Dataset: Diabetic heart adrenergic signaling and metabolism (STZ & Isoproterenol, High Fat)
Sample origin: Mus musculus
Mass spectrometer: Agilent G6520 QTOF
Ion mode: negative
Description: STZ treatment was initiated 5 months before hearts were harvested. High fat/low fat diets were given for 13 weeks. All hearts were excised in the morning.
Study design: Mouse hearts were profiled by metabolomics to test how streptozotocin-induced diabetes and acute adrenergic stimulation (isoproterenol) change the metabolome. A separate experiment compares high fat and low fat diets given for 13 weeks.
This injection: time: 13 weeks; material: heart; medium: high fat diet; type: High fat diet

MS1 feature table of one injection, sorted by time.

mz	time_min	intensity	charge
168.979	2.99	1.6e3	-
499.250	2.99	1.0e3	-
277.110	2.99	9.5e2	-
915.547	3.01	3.1e3	1
241.060	3.01	2.9e3	-
552.203	3.01	1.1e3	-
680.324	3.01	1.0e3	-
513.290	3.01	9.6e2	-
1000.531	3.01	8.5e2	-
955.541	3.02	4.7e3	-
931.544	3.02	3.7e3	1
953.526	3.02	2.8e3	1
323.173	3.02	2.2e3	-
939.545	3.02	2.1e3	1
929.533	3.02	1.9e3	1
562.281	3.02	1.7e3	-
494.222	3.02	1.7e3	-
411.222	3.02	1.3e3	-
518.248	3.02	1.3e3	1
520.238	3.02	1.1e3	-
450.256	3.04	5.1e3	-
536.227	3.04	5.0e3	1
945.592	3.04	3.5e3	1
724.350	3.04	2.4e3	1
435.197	3.04	1.0e3	-
557.309	3.04	1.0e3	-
496.217	3.04	9.5e2	-
465.116	3.04	9.3e2	-
302.049	3.04	9.2e2	-
326.097	3.04	8.8e2	-
997.543	3.04	8.7e2	-
983.565	3.06	4.7e3	1
474.241	3.06	3.9e3	1
397.208	3.06	3.0e3	1
554.220	3.06	2.9e3	-
534.220	3.06	2.3e3	-
285.090	3.06	2.3e3	-
490.303	3.06	1.6e3	-
274.170	3.06	1.3e3	-
905.528	3.06	1.2e3	1
1162.682	3.06	1.1e3	1
353.185	3.07	4.5e3	1
441.231	3.07	1.8e3	1
318.964	3.07	1.6e3	-
455.256	3.07	1.4e3	-
967.571	3.07	1.2e3	-
890.538	3.07	1.1e3	-
509.316	3.07	9.1e2	-
279.148	3.09	4.5e3	1
510.213	3.09	4.2e3	1
562.287	3.09	1.9e3	1
485.259	3.09	1.3e3	-
991.914	3.09	9.5e2	-
248.958	3.09	9.0e2	-
256.222	3.11	2.2e3	-
486.274	3.11	9.8e2	-
584.221	3.11	8.9e2	-
1136.666	3.11	8.8e2	-
349.188	3.12	4.1e3	1
1164.697	3.12	1.6e3	1
596.203	3.12	1.2e3	-
584.335	3.12	1.0e3	-
431.092	3.12	9.8e2	-
272.152	3.12	8.5e2	-
509.196	3.14	1.4e3	-
578.299	3.14	1.3e3	-
1186.104	3.14	9.6e2	-
213.112	3.16	2.4e3	-
541.247	3.16	1.8e3	1
709.344	3.16	1.5e3	1
263.102	3.17	1.9e3	-
289.126	3.17	1.6e3	-
542.262	3.17	9.4e2	-
759.532	3.17	9.3e2	-
268.968	3.19	3.1e3	-
569.230	3.19	2.0e3	-
596.197	3.19	1.2e3	-
60.988	3.19	1.2e3	-
580.313	3.19	1.1e3	1
239.053	3.21	5.0e3	-
168.055	3.21	2.4e3	-
806.470	3.21	1.4e3	1
407.139	3.21	1.1e3	-
604.292	3.21	9.1e2	-
492.319	3.22	2.3e3	-
223.071	3.22	1.6e3	-
769.519	3.22	1.2e3	-
812.486	3.22	1.0e3	-
140.002	3.22	8.6e2	-
555.219	3.24	1.3e3	-
289.047	3.24	1.1e3	-
555.313	3.24	9.0e2	-
253.080	3.24	8.4e2	-
287.146	3.26	4.2e3	-
556.274	3.26	1.8e3	-
558.303	3.26	1.7e3	-
289.123	3.26	1.5e3	-
383.122	3.26	1.5e3	-
813.487	3.26	8.8e2	-
337.078	3.27	2.1e3	1
912.535	3.27	1.6e3	-
530.279	3.27	1.5e3	-
323.142	3.27	9.2e2	-
269.039	3.29	1.4e3	-
836.508	3.29	1.2e3	-
477.327	3.29	1.0e3	-
777.521	3.31	1.0e3	-
778.481	3.31	8.5e2	-
815.484	3.32	1.5e3	-
914.524	3.32	1.3e3	1
602.299	3.32	1.3e3	-
141.007	3.32	1.3e3	-
418.280	3.32	1.1e3	-
246.139	3.32	9.3e2	-
826.474	3.32	9.2e2	-
434.221	3.32	8.6e2	-
841.478	3.34	3.3e3	1
537.356	3.34	1.3e3	-
146.018	3.34	8.8e2	-
278.039	3.35	1.1e3	-
913.542	3.35	9.7e2	-
862.523	3.37	2.1e3	1
446.333	3.37	1.7e3	-
323.150	3.37	1.3e3	-
135.040	3.37	9.3e2	-
401.249	3.37	9.3e2	-
848.570	3.39	2.5e3	1
812.493	3.39	9.5e2	-
794.519	3.39	8.9e2	-
399.235	3.40	3.5e3	1
410.217	3.40	1.1e3	-
445.347	3.42	3.5e3	-
151.051	3.42	2.4e3	-
275.153	3.42	2.0e3	-
802.532	3.42	1.1e3	-
465.114	3.42	9.4e2	-
602.288	3.44	1.2e3	-
685.558	3.44	1.0e3	-
580.324	3.44	9.7e2	-
513.310	3.44	9.1e2	-
641.522	3.44	8.9e2	-
222.085	3.45	4.4e3	-
554.308	3.45	1.6e3	-
446.345	3.45	1.3e3	-
176.034	3.45	1.3e3	-
680.588	3.45	9.7e2	-
258.060	3.47	3.0e3	-
283.015	3.47	1.2e3	-
364.214	3.47	1.0e3	-
659.548	3.47	9.8e2	-
646.584	3.49	1.8e3	1
283.124	3.49	1.3e3	-
256.045	3.49	1.1e3	-
706.605	3.49	1.0e3	1
796.522	3.49	9.6e2	-
685.569	3.49	9.1e2	-
481.148	3.49	8.6e2	-
351.237	3.50	2.6e3	-
620.572	3.50	2.2e3	1
110.027	3.50	1.9e3	-
461.340	3.50	1.3e3	-
120.030	3.50	1.1e3	-
829.516	3.50	1.0e3	-
900.540	3.52	2.3e3	1
271.090	3.52	1.3e3	-
846.587	3.54	4.0e3	-
860.511	3.54	3.0e3	1
353.251	3.54	2.8e3	1
285.084	3.54	2.0e3	1
383.278	3.54	1.7e3	-
253.078	3.54	1.1e3	-
246.041	3.54	8.3e2	-
157.026	3.55	4.2e3	-
828.515	3.55	1.6e3	-
260.056	3.55	1.5e3	-
558.308	3.55	1.3e3	-
352.239	3.55	1.0e3	-
479.153	3.55	9.4e2	-
391.241	3.57	1.5e3	-
554.302	3.57	1.2e3	-
875.522	3.57	1.2e3	-
802.523	3.57	8.7e2	-
209.066	3.57	8.5e2	-
847.590	3.59	2.3e3	-
874.529	3.59	2.0e3	1
497.374	3.59	8.3e2	-
114.022	3.60	2.0e3	-
743.445	3.60	1.8e3	-
388.227	3.60	1.7e3	-
415.212	3.60	1.6e3	1
92.921	3.60	8.7e2	-
385.292	3.62	1.7e3	-
858.502	3.62	9.4e2	-
219.029	3.62	9.3e2	-
986.560	3.62	9.2e2	-
733.366	3.64	1.3e3	1
339.092	3.64	9.6e2	-
286.246	3.65	1.5e3	-
922.456	3.65	1.4e3	1
153.079	3.65	1.3e3	-
